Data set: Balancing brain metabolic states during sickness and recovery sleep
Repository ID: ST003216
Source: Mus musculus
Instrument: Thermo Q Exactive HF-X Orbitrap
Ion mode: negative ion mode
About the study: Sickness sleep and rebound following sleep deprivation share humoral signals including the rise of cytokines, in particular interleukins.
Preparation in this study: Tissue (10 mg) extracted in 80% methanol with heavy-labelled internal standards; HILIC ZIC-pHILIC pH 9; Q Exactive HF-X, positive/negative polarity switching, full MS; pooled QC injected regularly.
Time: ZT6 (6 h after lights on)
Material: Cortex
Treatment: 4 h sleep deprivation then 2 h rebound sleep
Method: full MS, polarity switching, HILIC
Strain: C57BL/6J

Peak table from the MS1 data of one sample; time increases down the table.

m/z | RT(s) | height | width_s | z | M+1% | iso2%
372.890 | 1111 | 6.2e5 | 149 | - | - | -
143.108 | 1112 | 3.0e6 | 5 | - | - | -
94.981 | 1113 | 4.4e6 | 7 | - | - | -
174.936 | 1113 | 3.8e5 | 11 | - | - | -
726.794 | 1114 | 1.3e6 | 116 | - | - | -
116.928 | 1114 | 1.0e6 | 5 | - | - | -
89.024 | 1114 | 9.1e5 | 6 | - | - | -
174.938 | 1114 | 7.4e5 | 39 | - | - | -
174.974 | 1114 | 5.5e5 | 9 | - | - | -
78.959 | 1116 | 2.8e6 | 7 | - | - | -
174.962 | 1116 | 4.7e5 | 9 | - | - | -
94.990 | 1118 | 2.1e6 | 7 | - | - | -
174.952 | 1118 | 1.1e6 | 28 | - | - | -
115.040 | 1118 | 9.5e5 | 46 | - | - | -
156.942 | 1118 | 3.0e5 | 20 | - | - | -
121.029 | 1119 | 4.0e6 | 10 | - | - | -
93.034 | 1119 | 3.8e6 | 10 | - | - | -
143.108 | 1119 | 3.1e6 | 16 | - | - | -
87.045 | 1119 | 3.0e6 | 5 | - | - | -
84.009 | 1119 | 1.3e6 | 14 | - | - | -
116.928 | 1119 | 1.1e6 | 8 | - | - | -
101.024 | 1119 | 6.0e5 | 35 | - | - | -
171.139 | 1120 | 1.5e6 | 15 | - | - | -
89.024 | 1120 | 1.1e6 | 8 | 1 | 4 | -
96.970 | 1123 | 1.7e6 | 20 | - | - | -
94.981 | 1124 | 4.3e6 | 10 | - | - | -
87.045 | 1124 | 3.2e6 | 9 | - | - | -
128.035 | 1124 | 2.9e6 | 36 | - | - | -
84.009 | 1124 | 1.4e6 | 7 | - | - | -
171.139 | 1124 | 1.3e6 | 5 | - | - | -
109.041 | 1124 | 6.4e5 | 30 | - | - | -
174.938 | 1127 | 7.4e5 | 25 | - | - | -
171.139 | 1128 | 1.3e6 | 5 | - | - | -
174.953 | 1128 | 9.0e5 | 25 | - | - | -
78.959 | 1129 | 3.0e6 | 11 | - | - | -
94.992 | 1130 | 2.1e6 | 15 | - | - | -
156.943 | 1130 | 4.7e5 | 9 | - | - | -
87.045 | 1131 | 3.2e6 | 25 | - | - | -
143.108 | 1131 | 3.2e6 | 12 | - | - | -
171.139 | 1131 | 1.5e6 | 11 | - | - | -
374.878 | 1132 | 1.8e6 | 82 | 1 | 3 | 4
234.936 | 1132 | 1.5e6 | 124 | - | - | -
374.866 | 1132 | 6.2e5 | 132 | - | - | -
121.029 | 1133 | 3.9e6 | 20 | - | - | -
216.925 | 1133 | 9.5e5 | 27 | - | - | -
115.076 | 1134 | 4.6e6 | 10 | - | - | -
176.961 | 1134 | 1.4e6 | 12 | - | - | -
157.123 | 1136 | 4.0e6 | 25 | - | - | -
93.034 | 1136 | 3.7e6 | 23 | - | - | -
138.020 | 1136 | 3.6e6 | 12 | - | - | -
73.029 | 1136 | 1.9e6 | 19 | - | - | -
174.961 | 1136 | 8.0e5 | 14 | - | - | -
550.843 | 1136 | 5.8e5 | 64 | - | - | -
174.963 | 1136 | 3.6e5 | 10 | - | - | -
101.061 | 1137 | 4.1e6 | 17 | - | - | -
214.937 | 1137 | 9.5e5 | 24 | - | - | -
392.877 | 1139 | 1.4e6 | 144 | - | - | -
94.993 | 1139 | 8.8e5 | 12 | - | - | -
196.938 | 1140 | 2.4e6 | 25 | - | - | -
84.009 | 1140 | 1.1e6 | 3 | - | - | -
89.024 | 1142 | 1.1e6 | 6 | - | - | -
96.970 | 1144 | 1.7e6 | 11 | - | - | -
84.009 | 1144 | 1.3e6 | 26 | - | - | -
143.108 | 1145 | 2.9e6 | 8 | - | - | -
129.092 | 1145 | 2.3e6 | 11 | - | - | -
78.959 | 1145 | 1.2e6 | 5 | - | - | -
334.849 | 1145 | 3.0e5 | 14 | 1 | 18 | -
115.076 | 1146 | 4.5e6 | 17 | - | - | -
106.041 | 1146 | 4.7e5 | 16 | - | - | -
83.025 | 1146 | 3.5e5 | 14 | - | - | -
352.859 | 1146 | 3.3e5 | 15 | - | - | -
73.029 | 1147 | 1.8e6 | 16 | - | - | -
96.960 | 1147 | 3.1e5 | 14 | - | - | -
116.928 | 1149 | 4.6e6 | 8 | - | - | -
265.148 | 1149 | 9.8e5 | 5 | - | - | -
89.024 | 1149 | 9.5e5 | 7 | - | - | -
134.047 | 1149 | 6.1e5 | 7 | - | - | -
172.970 | 1149 | 3.0e5 | 19 | - | - | -
138.020 | 1150 | 3.5e6 | 22 | - | - | -
196.939 | 1150 | 2.7e6 | 13 | 1 | 1 | -
91.022 | 1152 | 4.6e6 | 10 | - | - | -
101.061 | 1152 | 3.9e6 | 11 | - | - | -
194.906 | 1152 | 3.9e6 | 9 | - | - | -
121.029 | 1152 | 3.8e6 | 10 | - | - | -
93.034 | 1152 | 3.4e6 | 8 | - | - | -
234.923 | 1152 | 2.7e6 | 14 | 1 | 1 | 3
255.233 | 1152 | 2.2e6 | 7 | - | - | -
265.148 | 1152 | 1.7e6 | 5 | - | - | -
212.913 | 1152 | 5.9e5 | 15 | - | - | -
101.024 | 1152 | 5.4e5 | 14 | - | - | -
394.884 | 1152 | 3.3e5 | 19 | - | - | -
86.975 | 1154 | 8.2e5 | 33 | - | - | -
91.022 | 1155 | 3.9e6 | 5 | - | - | -
84.009 | 1155 | 1.2e6 | 22 | - | - | -
252.934 | 1155 | 1.2e6 | 21 | - | - | -
330.911 | 1155 | 3.5e5 | 17 | - | - | -
157.123 | 1156 | 3.9e6 | 7 | - | - | -
112.986 | 1156 | 7.0e5 | 8 | - | - | -
115.076 | 1157 | 4.4e6 | 7 | - | - | -
265.148 | 1157 | 2.0e6 | 7 | 1 | 12 | 5
